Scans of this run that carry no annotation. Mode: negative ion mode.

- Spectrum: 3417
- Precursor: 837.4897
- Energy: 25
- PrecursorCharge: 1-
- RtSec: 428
Mass | I
:--- | :---
152.9953 | 0.046
279.2328 | 1.000
301.2190 | 0.023
415.2227 | 0.027
489.2648 | 0.035
507.2741 | 0.036
769.2684 | 0.020
769.5034 | 0.933

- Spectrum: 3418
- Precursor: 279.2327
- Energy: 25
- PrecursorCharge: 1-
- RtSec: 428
Mass | I
:--- | :---
228.9989 | 0.026
279.2329 | 1.000

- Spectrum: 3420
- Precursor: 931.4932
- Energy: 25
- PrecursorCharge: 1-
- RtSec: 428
Mass | I
:--- | :---
198.2555 | 0.069
281.2483 | 0.680
301.2356 | 0.175
303.2331 | 0.761
499.6841 | 0.080
600.9445 | 0.072
763.5506 | 0.079
795.5216 | 1.000
831.9372 | 0.077

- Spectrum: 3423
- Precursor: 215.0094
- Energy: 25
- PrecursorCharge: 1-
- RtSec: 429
Mass | I
:--- | :---
214.9600 | 0.008
215.0093 | 1.000
215.1279 | 0.008

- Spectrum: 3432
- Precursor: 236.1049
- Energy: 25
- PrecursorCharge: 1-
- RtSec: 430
Mass | I
:--- | :---
103.9192 | 0.134
138.8301 | 0.052
146.9375 | 0.065
194.9272 | 0.049
236.1053 | 1.000

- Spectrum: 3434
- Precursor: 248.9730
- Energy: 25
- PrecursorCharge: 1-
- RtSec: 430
Mass | I
:--- | :---
112.9848 | 0.010
248.9730 | 1.000

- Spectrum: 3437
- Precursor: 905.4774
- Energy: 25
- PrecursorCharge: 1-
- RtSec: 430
Mass | I
:--- | :---
110.9493 | 0.032
152.9952 | 0.043
171.0056 | 0.026
227.0309 | 0.030
279.2327 | 0.820
279.2663 | 0.038
301.1951 | 0.032
301.2349 | 0.066
412.9403 | 0.023
415.2258 | 0.031
489.2627 | 0.032
769.3417 | 0.041
769.5036 | 1.000
837.5079 | 0.032

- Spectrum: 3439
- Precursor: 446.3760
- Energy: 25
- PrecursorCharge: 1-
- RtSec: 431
Mass | I
:--- | :---
90.9431 | 0.027
104.0403 | 0.030
201.0219 | 0.034
274.9557 | 0.028
301.2267 | 0.100
446.3768 | 1.000

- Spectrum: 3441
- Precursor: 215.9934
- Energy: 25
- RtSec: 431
Mass | I
:--- | :---
144.0083 | 0.018
215.9933 | 1.000

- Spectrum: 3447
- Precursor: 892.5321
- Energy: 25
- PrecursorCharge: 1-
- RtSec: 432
Mass | I
:--- | :---
112.9846 | 1.000
279.2332 | 0.045
301.2303 | 0.085
327.2324 | 0.023
345.3867 | 0.021
467.2587 | 0.024
543.2698 | 0.024

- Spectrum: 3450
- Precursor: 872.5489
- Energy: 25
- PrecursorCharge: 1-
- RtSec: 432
Mass | I
:--- | :---
122.9841 | 0.070
168.0435 | 0.075
217.8959 | 0.055
229.2265 | 0.098
277.2168 | 0.124
279.2325 | 1.000
301.2182 | 0.088
303.2327 | 0.059
327.2333 | 0.242
502.2948 | 0.066
504.3079 | 0.462
688.7422 | 0.062
812.5381 | 0.268
867.9710 | 0.060

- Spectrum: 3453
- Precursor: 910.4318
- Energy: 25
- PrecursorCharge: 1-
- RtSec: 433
Mass | I
:--- | :---
82.8908 | 0.287
112.9848 | 0.530
283.2631 | 0.561
301.2284 | 1.000
864.4255 | 0.493

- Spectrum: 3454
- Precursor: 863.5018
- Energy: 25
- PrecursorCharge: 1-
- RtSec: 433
Mass | I
:--- | :---
92.1161 | 0.100
150.1290 | 0.122
281.2483 | 0.910
303.2326 | 1.000
675.7371 | 0.113
795.5148 | 0.846

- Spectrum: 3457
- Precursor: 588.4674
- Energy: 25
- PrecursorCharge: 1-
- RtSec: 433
Mass | I
:--- | :---
147.1125 | 0.010
301.2087 | 0.007
301.2444 | 0.006
303.2322 | 0.013
588.4671 | 1.000

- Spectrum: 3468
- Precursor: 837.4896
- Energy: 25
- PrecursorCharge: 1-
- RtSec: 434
Mass | I
:--- | :---
152.9950 | 0.073
279.2329 | 1.000
301.2314 | 0.038
329.2362 | 0.020
415.2263 | 0.033
489.2599 | 0.042
507.2725 | 0.039
769.5035 | 0.920

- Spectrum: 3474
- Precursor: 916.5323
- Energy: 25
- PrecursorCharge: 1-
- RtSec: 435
Mass | I
:--- | :---
110.0647 | 0.027
112.9846 | 1.000
234.7341 | 0.033
301.2050 | 0.067
301.2391 | 0.059
874.5039 | 0.034
877.6755 | 0.033

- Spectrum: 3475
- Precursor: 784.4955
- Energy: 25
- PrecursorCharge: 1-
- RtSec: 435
Mass | I
:--- | :---
102.8658 | 0.126
197.2374 | 0.137
277.2176 | 0.656
279.2317 | 0.137
283.2437 | 0.260
301.2189 | 0.541
303.2324 | 0.228
313.3350 | 0.135
327.2336 | 1.000
474.2609 | 0.165
784.5014 | 0.650

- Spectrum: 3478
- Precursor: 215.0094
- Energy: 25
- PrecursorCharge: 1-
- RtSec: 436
Mass | I
:--- | :---
214.9610 | 0.007
214.9703 | 0.005
215.0093 | 1.000
215.0480 | 0.006
215.0588 | 0.007
215.1265 | 0.008

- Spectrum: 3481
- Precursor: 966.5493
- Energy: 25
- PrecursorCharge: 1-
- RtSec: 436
Mass | I
:--- | :---
112.9847 | 1.000
303.2314 | 0.029
838.5433 | 0.029

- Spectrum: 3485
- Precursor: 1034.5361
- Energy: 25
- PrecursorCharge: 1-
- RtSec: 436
Mass | I
:--- | :---
112.9847 | 1.000
130.0337 | 0.040
227.2090 | 0.130
301.2260 | 0.070
861.2018 | 0.047
1030.8257 | 0.051

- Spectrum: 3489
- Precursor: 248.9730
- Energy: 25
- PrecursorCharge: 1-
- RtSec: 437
Mass | I
:--- | :---
112.9843 | 0.012
248.9730 | 1.000

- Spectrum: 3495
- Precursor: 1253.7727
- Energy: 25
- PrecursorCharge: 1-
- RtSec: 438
Mass | I
:--- | :---
77.6507 | 0.109
94.5282 | 0.097
98.2771 | 0.099
118.6683 | 0.091
153.6850 | 0.103
197.6250 | 0.096
230.4208 | 0.120
265.5314 | 0.111
267.4479 | 0.106
519.4027 | 0.111
638.8572 | 0.107
655.4233 | 1.000

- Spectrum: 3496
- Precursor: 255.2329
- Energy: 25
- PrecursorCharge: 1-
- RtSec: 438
Mass | I
:--- | :---
83.0883 | 0.032
255.2328 | 1.000

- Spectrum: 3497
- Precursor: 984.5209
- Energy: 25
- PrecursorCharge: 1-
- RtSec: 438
Mass | I
:--- | :---
75.8913 | 0.068
106.0142 | 0.062
112.9846 | 1.000
292.0516 | 0.065
629.9121 | 0.081

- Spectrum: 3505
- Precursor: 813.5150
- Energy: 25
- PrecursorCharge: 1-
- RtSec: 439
Mass | I
:--- | :---
75.0076 | 0.081
85.0284 | 0.041
112.9846 | 1.000
113.0237 | 0.042
253.2173 | 0.402
283.2423 | 0.034
327.2341 | 0.082
485.2761 | 0.054
503.2889 | 0.079
685.5303 | 0.213
813.5156 | 0.757

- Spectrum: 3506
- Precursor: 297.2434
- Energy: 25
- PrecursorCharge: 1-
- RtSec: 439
Mass | I
:--- | :---
140.9187 | 0.033
297.2433 | 1.000

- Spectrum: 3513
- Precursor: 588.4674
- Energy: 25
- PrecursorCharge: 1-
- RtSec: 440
Mass | I
:--- | :---
147.1121 | 0.010
301.2294 | 0.010
303.2327 | 0.017
528.3105 | 0.006
588.4670 | 1.000

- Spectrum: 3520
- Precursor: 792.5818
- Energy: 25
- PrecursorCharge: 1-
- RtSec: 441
Mass | I
:--- | :---
88.0641 | 0.032
123.8909 | 0.025
144.9249 | 0.023
269.2115 | 0.040
301.2194 | 0.040
580.6024 | 0.023
732.5131 | 0.026
788.8144 | 0.027
792.5829 | 1.000

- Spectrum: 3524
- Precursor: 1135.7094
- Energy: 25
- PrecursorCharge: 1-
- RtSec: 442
Mass | I
:--- | :---
104.9723 | 0.027
114.9361 | 0.033
136.8959 | 0.030
205.1588 | 0.040
226.9641 | 0.078
227.2560 | 0.027
275.8909 | 0.030
301.2218 | 0.046
615.3513 | 0.106
657.3658 | 0.074
875.5316 | 0.336
917.5506 | 0.139
929.5405 | 0.038
1135.7087 | 1.000

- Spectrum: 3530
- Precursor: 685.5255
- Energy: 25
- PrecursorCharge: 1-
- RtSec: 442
Mass | I
:--- | :---
78.9578 | 0.066
110.9357 | 0.013
168.0421 | 0.229
191.7705 | 0.013
227.2727 | 0.023
301.2089 | 0.023
685.5290 | 1.000

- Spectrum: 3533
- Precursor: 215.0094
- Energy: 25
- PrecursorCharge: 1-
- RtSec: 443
Mass | I
:--- | :---
214.9598 | 0.007
215.0093 | 1.000
215.0479 | 0.007
215.0576 | 0.007
215.1276 | 0.009

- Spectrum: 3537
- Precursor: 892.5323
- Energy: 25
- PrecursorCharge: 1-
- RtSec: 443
Mass | I
:--- | :---
112.9846 | 1.000
262.2278 | 0.033
297.2405 | 0.033
301.2260 | 0.040
327.2365 | 0.050
472.8900 | 0.031
617.8448 | 0.034
760.4901 | 0.041
862.4678 | 0.037
892.5332 | 0.041

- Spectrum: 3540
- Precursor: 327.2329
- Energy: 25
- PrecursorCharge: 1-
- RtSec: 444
Mass | I
:--- | :---
137.0871 | 0.133
144.9058 | 0.125
146.9379 | 0.150
160.8372 | 0.116
170.9210 | 0.110
239.1147 | 0.126
248.7999 | 0.114
283.2437 | 0.723
301.2330 | 0.390
327.2300 | 1.000

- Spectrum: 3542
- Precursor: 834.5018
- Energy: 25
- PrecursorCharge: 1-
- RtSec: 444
Mass | I
:--- | :---
144.9039 | 0.086
283.2382 | 0.422
295.2648 | 0.271
296.2660 | 0.147
301.2278 | 0.096
327.2326 | 1.000
328.2366 | 0.127
398.7117 | 0.081
406.3854 | 0.099

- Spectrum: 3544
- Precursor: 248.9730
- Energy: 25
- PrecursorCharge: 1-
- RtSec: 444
Mass | I
:--- | :---
112.9846 | 0.018
248.9730 | 1.000

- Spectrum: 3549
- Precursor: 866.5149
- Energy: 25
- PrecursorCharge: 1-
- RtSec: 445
Mass | I
:--- | :---
112.9847 | 1.000
144.8919 | 0.054
255.2338 | 0.082
279.2335 | 0.062
290.1335 | 0.053
301.2016 | 0.084
301.2392 | 0.085
384.9475 | 0.056
480.3091 | 0.090
806.5287 | 0.114

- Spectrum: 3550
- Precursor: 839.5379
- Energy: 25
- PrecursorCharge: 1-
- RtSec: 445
Mass | I
:--- | :---
75.0074 | 0.078
110.9428 | 0.056
113.0233 | 0.201
279.2330 | 1.000
281.2483 | 0.660
283.2422 | 0.087
301.2126 | 0.061
303.2328 | 0.155
304.2340 | 0.082
327.2329 | 0.158
328.2360 | 0.081
771.5181 | 0.734
789.5129 | 0.081
839.5312 | 0.961

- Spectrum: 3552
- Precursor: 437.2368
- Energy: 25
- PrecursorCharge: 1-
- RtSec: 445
Mass | I
:--- | :---
110.9473 | 0.111
116.9278 | 0.214
168.0620 | 0.096
210.9708 | 0.079
227.1960 | 0.157
301.2123 | 0.166
368.1607 | 0.088
437.2371 | 1.000

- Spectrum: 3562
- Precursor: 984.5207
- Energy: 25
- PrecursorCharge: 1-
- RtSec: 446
Mass | I
:--- | :---
112.9846 | 1.000
180.9700 | 0.111
226.7518 | 0.126
255.9603 | 0.106
301.2235 | 0.161
594.7122 | 0.121
695.4039 | 0.137
858.5212 | 0.225

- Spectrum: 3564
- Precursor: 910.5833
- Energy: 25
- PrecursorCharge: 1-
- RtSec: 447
Mass | I
:--- | :---
144.8948 | 0.184
283.2636 | 1.000
297.2223 | 0.207
301.2209 | 0.169
370.8616 | 0.167
508.3406 | 0.406
538.3404 | 0.153
734.7128 | 0.162

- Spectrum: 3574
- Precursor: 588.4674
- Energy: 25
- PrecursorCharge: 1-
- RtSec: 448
Mass | I
:--- | :---
126.2228 | 0.023
163.3151 | 0.017
301.2116 | 0.065
303.2311 | 0.035
347.6324 | 0.025
588.4670 | 1.000

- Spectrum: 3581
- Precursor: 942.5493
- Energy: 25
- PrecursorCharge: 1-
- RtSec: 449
Mass | I
:--- | :---
112.9846 | 1.000
279.2312 | 0.031
301.2064 | 0.080
301.2486 | 0.032
727.6993 | 0.020
814.5442 | 0.024
857.5193 | 0.067
858.5232 | 0.072

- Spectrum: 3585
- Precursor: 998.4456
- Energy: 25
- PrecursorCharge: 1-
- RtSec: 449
Mass | I
:--- | :---
133.8555 | 0.294
168.0624 | 0.248
351.9663 | 0.520
381.9788 | 0.767
435.4493 | 0.276
605.7623 | 0.284
647.6650 | 0.320
666.2104 | 1.000
714.2020 | 0.313
729.4539 | 0.298

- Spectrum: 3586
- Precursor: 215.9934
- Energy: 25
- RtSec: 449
Mass | I
:--- | :---
144.0086 | 0.018
215.9933 | 1.000

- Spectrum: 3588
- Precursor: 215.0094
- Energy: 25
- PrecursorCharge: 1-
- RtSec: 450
Mass | I
:--- | :---
214.9610 | 0.006
215.0094 | 1.000
215.0485 | 0.005
215.0585 | 0.008
215.1276 | 0.008

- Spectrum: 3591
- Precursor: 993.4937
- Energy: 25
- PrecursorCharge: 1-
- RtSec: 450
Mass | I
:--- | :---
241.0118 | 0.101
255.2331 | 0.097
301.2088 | 0.079
303.2318 | 0.105
343.6803 | 0.031
391.2254 | 0.049
553.2844 | 0.045
581.5176 | 0.033
857.5182 | 1.000

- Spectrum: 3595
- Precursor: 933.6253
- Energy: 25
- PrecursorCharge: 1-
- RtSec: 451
Mass | I
:--- | :---
102.9559 | 0.180
146.0814 | 0.122
148.8578 | 0.084
277.1222 | 1.000
301.2049 | 0.243
479.9919 | 0.102

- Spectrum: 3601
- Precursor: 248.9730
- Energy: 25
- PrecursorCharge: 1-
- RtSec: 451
Mass | I
:--- | :---
248.9112 | 0.006
248.9729 | 1.000
249.0347 | 0.011
249.1495 | 0.006

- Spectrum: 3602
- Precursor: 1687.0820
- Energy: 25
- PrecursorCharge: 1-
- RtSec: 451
Mass | I
:--- | :---
78.9578 | 0.032
95.2790 | 0.036
152.9952 | 0.036
223.0005 | 0.029
241.0117 | 0.121
255.2327 | 0.124
303.2327 | 0.132
391.2266 | 0.065
553.2783 | 0.060
857.5187 | 1.000

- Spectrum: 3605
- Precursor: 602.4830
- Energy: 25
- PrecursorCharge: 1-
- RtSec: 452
Mass | I
:--- | :---
193.9409 | 0.009
284.0001 | 0.008
385.4490 | 0.008
602.4833 | 1.000

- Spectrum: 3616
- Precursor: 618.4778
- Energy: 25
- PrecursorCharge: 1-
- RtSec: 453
Mass | I
:--- | :---
94.9410 | 0.016
236.9421 | 0.016
255.8143 | 0.019
301.2094 | 0.046
305.0890 | 0.016
355.8596 | 0.016
472.9138 | 0.016
476.9926 | 0.021
618.4782 | 1.000

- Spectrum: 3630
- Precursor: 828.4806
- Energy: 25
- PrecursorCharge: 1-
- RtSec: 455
Mass | I
:--- | :---
152.9951 | 0.073
253.1920 | 0.074
253.2178 | 0.637
255.2317 | 0.075
283.2424 | 0.394
303.2331 | 0.128
304.2358 | 0.135
305.2396 | 0.122
327.2329 | 1.000
391.2242 | 0.083
450.2630 | 0.198
760.4939 | 0.800
768.5399 | 0.205
828.4796 | 0.229

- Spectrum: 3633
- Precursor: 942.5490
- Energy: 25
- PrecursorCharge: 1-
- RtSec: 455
Mass | I
:--- | :---
112.9846 | 1.000
303.2316 | 0.023
814.5449 | 0.028

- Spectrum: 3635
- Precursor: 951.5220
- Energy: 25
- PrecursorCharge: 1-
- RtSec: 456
Mass | I
:--- | :---
152.9950 | 0.029
223.0003 | 0.033
241.0122 | 0.109
281.2481 | 0.088
301.2146 | 0.064
303.2328 | 0.108
417.2420 | 0.066
579.2962 | 0.088
883.5353 | 1.000

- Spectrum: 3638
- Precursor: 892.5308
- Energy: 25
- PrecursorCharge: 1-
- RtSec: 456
Mass | I
:--- | :---
77.4418 | 0.048
82.6051 | 0.048
112.9846 | 1.000
134.3106 | 0.044
210.4709 | 0.045
768.4003 | 0.051
771.1036 | 0.053

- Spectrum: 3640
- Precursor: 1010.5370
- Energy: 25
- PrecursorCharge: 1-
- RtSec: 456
Mass | I
:--- | :---
75.9752 | 0.081
112.9846 | 1.000
144.8916 | 0.072
164.1335 | 0.069
219.2272 | 0.073
227.1858 | 0.157
227.2098 | 0.142
599.2396 | 0.109
949.0109 | 0.080

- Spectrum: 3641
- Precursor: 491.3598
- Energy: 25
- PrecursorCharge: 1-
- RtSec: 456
Mass | I
:--- | :---
75.4498 | 0.953
78.5547 | 0.949
83.6205 | 0.938
87.6573 | 0.914
101.1242 | 1.000
144.2384 | 0.874

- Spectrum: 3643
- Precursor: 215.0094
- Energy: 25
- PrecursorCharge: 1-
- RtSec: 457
Mass | I
:--- | :---
214.9598 | 0.006
215.0093 | 1.000
215.0485 | 0.005
215.0578 | 0.008
215.1275 | 0.011

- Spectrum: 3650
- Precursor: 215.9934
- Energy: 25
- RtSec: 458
Mass | I
:--- | :---
144.0081 | 0.020
215.9934 | 1.000

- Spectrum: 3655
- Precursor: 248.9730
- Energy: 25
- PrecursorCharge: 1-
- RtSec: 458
Mass | I
:--- | :---
248.9115 | 0.008
248.9729 | 1.000
249.0347 | 0.009
249.1493 | 0.006

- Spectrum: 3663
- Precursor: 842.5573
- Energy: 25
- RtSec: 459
Mass | I
:--- | :---
112.9847 | 1.000
236.1451 | 0.023
255.2323 | 0.124
279.2318 | 0.040
301.2220 | 0.039
303.2347 | 0.024
319.2283 | 0.319
480.3090 | 0.115
714.5219 | 0.041
782.5338 | 0.245

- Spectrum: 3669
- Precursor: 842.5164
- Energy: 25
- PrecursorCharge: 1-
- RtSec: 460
Mass | I
:--- | :---
112.9847 | 1.000
197.2158 | 0.026
255.2334 | 0.094
279.2332 | 0.024
301.2029 | 0.037
301.2423 | 0.038
319.2281 | 0.270
366.7816 | 0.022
414.2278 | 0.027
480.3120 | 0.092
782.5350 | 0.211

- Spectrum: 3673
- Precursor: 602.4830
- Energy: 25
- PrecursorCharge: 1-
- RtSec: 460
Mass | I
:--- | :---
198.1745 | 0.012
228.9743 | 0.014
228.9964 | 0.019
232.2321 | 0.014
424.9993 | 0.014
602.4835 | 1.000

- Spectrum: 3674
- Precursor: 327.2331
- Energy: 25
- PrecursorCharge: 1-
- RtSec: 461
Mass | I
:--- | :---
75.0074 | 0.203
128.1416 | 0.112
227.8302 | 0.128
281.2495 | 0.162
283.2420 | 0.666
327.2296 | 1.000

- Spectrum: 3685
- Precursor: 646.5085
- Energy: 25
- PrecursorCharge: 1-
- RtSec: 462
Mass | I
:--- | :---
240.8221 | 0.019
272.9031 | 0.023
378.2676 | 0.025
404.4134 | 0.023
646.5096 | 1.000

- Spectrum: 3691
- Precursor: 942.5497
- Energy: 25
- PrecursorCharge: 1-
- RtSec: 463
Mass | I
:--- | :---
82.0794 | 0.046
110.9417 | 0.058
112.9846 | 1.000
191.0830 | 0.041
197.2205 | 0.055
229.2033 | 0.051
254.2805 | 0.044
301.2138 | 0.056
332.2680 | 0.067
335.9992 | 0.055

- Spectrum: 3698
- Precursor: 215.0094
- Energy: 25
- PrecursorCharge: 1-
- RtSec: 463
Mass | I
:--- | :---
214.9601 | 0.009
215.0094 | 1.000
215.0579 | 0.006
215.0723 | 0.005
215.1279 | 0.009

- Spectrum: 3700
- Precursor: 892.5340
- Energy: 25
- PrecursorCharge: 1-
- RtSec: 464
Mass | I
:--- | :---
112.9848 | 0.879
152.9951 | 0.115
229.8590 | 0.071
237.0636 | 0.059
243.7307 | 0.055
255.2330 | 0.452
281.2274 | 0.069
283.2421 | 0.137
297.2366 | 0.053
327.2336 | 0.382
391.2250 | 0.156
477.8809 | 0.062
760.5001 | 0.097
892.5345 | 1.000

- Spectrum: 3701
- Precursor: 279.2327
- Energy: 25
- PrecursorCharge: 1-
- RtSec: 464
Mass | I
:--- | :---
144.8936 | 0.024
279.2328 | 1.000

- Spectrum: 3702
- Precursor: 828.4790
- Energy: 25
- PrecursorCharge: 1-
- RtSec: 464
Mass | I
:--- | :---
152.9948 | 0.114
253.2180 | 0.493
255.2309 | 0.172
283.2426 | 0.341
301.2035 | 0.165
301.2428 | 0.167
303.2331 | 0.218
327.2319 | 1.000
391.2275 | 0.121
450.2656 | 0.117
518.2528 | 0.116
760.4944 | 0.705
768.5450 | 0.193
828.4843 | 0.300

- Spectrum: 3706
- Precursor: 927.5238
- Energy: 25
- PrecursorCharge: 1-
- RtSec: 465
Mass | I
:--- | :---
110.9399 | 0.033
120.9759 | 0.031
136.9863 | 0.031
144.9104 | 0.030
222.9996 | 0.033
241.0115 | 0.125
279.2325 | 0.098
281.2483 | 0.085
301.2213 | 0.115
417.2421 | 0.099
552.6024 | 0.035
579.2919 | 0.063
723.7997 | 0.034
859.5341 | 1.000

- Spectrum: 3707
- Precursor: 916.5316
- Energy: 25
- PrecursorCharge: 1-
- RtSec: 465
Mass | I
:--- | :---
110.9388 | 0.100
112.9846 | 1.000
301.2094 | 0.118
523.3483 | 0.121

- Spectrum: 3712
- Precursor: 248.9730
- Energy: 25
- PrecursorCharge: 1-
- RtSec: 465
Mass | I
:--- | :---
248.9730 | 1.000
249.0359 | 0.013
249.1499 | 0.006

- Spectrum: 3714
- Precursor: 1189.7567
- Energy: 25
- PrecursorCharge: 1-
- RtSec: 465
Mass | I
:--- | :---
205.1602 | 0.035
231.1744 | 0.027
233.1544 | 0.417
257.1535 | 0.131
301.2335 | 0.071
913.5827 | 0.183
931.1389 | 0.023
955.5983 | 0.075
955.7969 | 0.024
971.5885 | 0.032
1080.3643 | 0.025
1131.6337 | 0.028
1171.7466 | 0.688
1189.7559 | 1.000

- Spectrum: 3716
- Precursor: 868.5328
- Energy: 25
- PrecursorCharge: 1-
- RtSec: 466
Mass | I
:--- | :---
97.9203 | 0.021
112.9846 | 1.000
301.2017 | 0.026
301.2362 | 0.049
319.2263 | 0.033
808.5470 | 0.055
811.5372 | 0.023
868.5437 | 0.052

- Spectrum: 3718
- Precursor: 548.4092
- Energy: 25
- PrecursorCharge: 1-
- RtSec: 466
Mass | I
:--- | :---
87.0133 | 0.054
108.0177 | 0.051
110.9458 | 0.058
196.0370 | 0.111
313.3107 | 0.055
548.4086 | 1.000

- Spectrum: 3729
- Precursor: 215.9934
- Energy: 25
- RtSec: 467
Mass | I
:--- | :---
144.0082 | 0.020
215.9929 | 1.000

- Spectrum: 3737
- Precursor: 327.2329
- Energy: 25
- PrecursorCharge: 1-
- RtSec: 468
Mass | I
:--- | :---
75.0075 | 0.204
81.9535 | 0.129
144.8976 | 0.168
283.2418 | 0.646
301.2188 | 1.000
305.7655 | 0.142
327.2299 | 0.931

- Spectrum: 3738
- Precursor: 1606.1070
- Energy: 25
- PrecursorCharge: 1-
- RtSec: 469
Mass | I
:--- | :---
98.2712 | 0.058
112.9847 | 0.126
253.2172 | 0.254
254.2215 | 0.065
279.2329 | 1.000
279.2668 | 0.076
280.2366 | 0.215
301.2216 | 0.182
303.2332 | 0.621
304.2359 | 0.136
740.5243 | 0.441
741.5266 | 0.300
790.5424 | 0.478
791.5436 | 0.505

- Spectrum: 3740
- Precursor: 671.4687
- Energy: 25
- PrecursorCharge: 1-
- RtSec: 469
Mass | I
:--- | :---
106.8596 | 0.032
125.8959 | 0.037
146.0815 | 0.101
217.1193 | 0.061
239.1938 | 0.028
259.1113 | 0.050
277.1228 | 1.000
279.2316 | 0.039
364.3565 | 0.039
365.3411 | 0.093
375.2601 | 0.031
402.0327 | 0.037
424.3647 | 0.053

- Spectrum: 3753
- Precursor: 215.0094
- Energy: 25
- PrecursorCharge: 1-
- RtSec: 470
Mass | I
:--- | :---
215.0094 | 1.000
215.0589 | 0.009
215.1277 | 0.009

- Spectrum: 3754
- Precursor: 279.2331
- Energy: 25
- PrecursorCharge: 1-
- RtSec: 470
Mass | I
:--- | :---
85.9745 | 0.019
279.2330 | 1.000

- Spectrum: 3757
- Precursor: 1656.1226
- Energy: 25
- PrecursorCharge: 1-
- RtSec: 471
Mass | I
:--- | :---
105.0239 | 0.030
259.2446 | 0.034
279.2330 | 0.416
280.2359 | 0.095
301.2052 | 0.122
301.2468 | 0.071
303.2328 | 1.000
304.2352 | 0.224
327.2314 | 0.032
504.3113 | 0.099
530.7732 | 0.033
783.7587 | 0.032
790.5381 | 0.748
791.5455 | 0.680

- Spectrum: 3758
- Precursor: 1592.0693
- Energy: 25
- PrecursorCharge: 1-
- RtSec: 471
Mass | I
:--- | :---
98.2795 | 0.053
196.7928 | 0.040
229.2007 | 0.069
279.2331 | 0.635
283.2437 | 0.283
303.2332 | 0.138
327.2334 | 0.868
461.6163 | 0.043
476.2776 | 0.129
502.6241 | 0.047
786.5073 | 1.000

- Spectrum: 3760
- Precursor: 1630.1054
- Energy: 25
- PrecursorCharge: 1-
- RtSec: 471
Mass | I
:--- | :---
168.0420 | 0.059
226.5543 | 0.064
226.5802 | 0.083
255.2331 | 0.333
257.2279 | 0.075
279.2333 | 0.460
301.2179 | 0.582
303.2330 | 0.859
480.3109 | 0.077
504.3084 | 0.087
764.5238 | 0.949
764.6809 | 0.053
790.5401 | 1.000
824.5453 | 0.036

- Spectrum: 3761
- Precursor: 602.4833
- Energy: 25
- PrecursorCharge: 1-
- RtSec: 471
Mass | I
:--- | :---
227.1920 | 0.028
301.2341 | 0.017
363.0063 | 0.010
558.3236 | 0.011
602.4835 | 1.000

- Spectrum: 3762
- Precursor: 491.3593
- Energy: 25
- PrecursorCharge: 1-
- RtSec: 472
Mass | I
:--- | :---
110.9447 | 0.969
120.0936 | 0.761
255.0323 | 0.906
301.2297 | 1.000

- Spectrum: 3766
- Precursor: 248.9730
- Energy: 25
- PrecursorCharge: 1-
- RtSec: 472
Mass | I
:--- | :---
248.9119 | 0.006
248.9730 | 1.000
249.0356 | 0.009

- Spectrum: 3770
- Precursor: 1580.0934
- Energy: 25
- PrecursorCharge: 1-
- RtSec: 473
Mass | I
:--- | :---
253.2169 | 0.365
254.2216 | 0.083
255.2327 | 0.369
256.2360 | 0.090
257.2278 | 0.059
279.2328 | 1.000
280.2360 | 0.229
301.2192 | 0.436
302.2210 | 0.227
480.3071 | 0.085
740.5216 | 0.667
741.5275 | 0.659
764.5233 | 0.726
765.5285 | 0.620

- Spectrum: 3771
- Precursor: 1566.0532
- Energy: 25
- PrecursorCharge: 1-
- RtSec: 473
Mass | I
:--- | :---
98.2732 | 0.087
197.2308 | 0.084
255.2341 | 0.115
279.2338 | 0.493
283.2441 | 0.199
301.2062 | 0.155
301.2426 | 0.146
303.2331 | 0.508
327.2313 | 0.522
367.3673 | 0.092
760.4861 | 0.153
786.5092 | 1.000
1226.5551 | 0.084
1377.6913 | 0.092

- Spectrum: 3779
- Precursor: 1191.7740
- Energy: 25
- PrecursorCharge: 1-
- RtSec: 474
Mass | I
:--- | :---
91.0244 | 0.070
99.0892 | 0.078
108.0578 | 0.094
230.0358 | 0.115
231.8769 | 0.074
277.1792 | 0.120
317.0271 | 0.073
388.0546 | 0.075
521.2737 | 0.080
913.5825 | 0.099
973.5950 | 0.110
1173.7336 | 0.087
1191.7708 | 1.000

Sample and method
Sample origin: Mus musculus
Mass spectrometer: Thermo Q Exactive Plus Orbitrap
Material: liver
Genotype: wild type
Time: 3 h NAC
Method: negative mode, reversed phase C18
Treatment: 24 h fasting then N-acetylcysteine
Run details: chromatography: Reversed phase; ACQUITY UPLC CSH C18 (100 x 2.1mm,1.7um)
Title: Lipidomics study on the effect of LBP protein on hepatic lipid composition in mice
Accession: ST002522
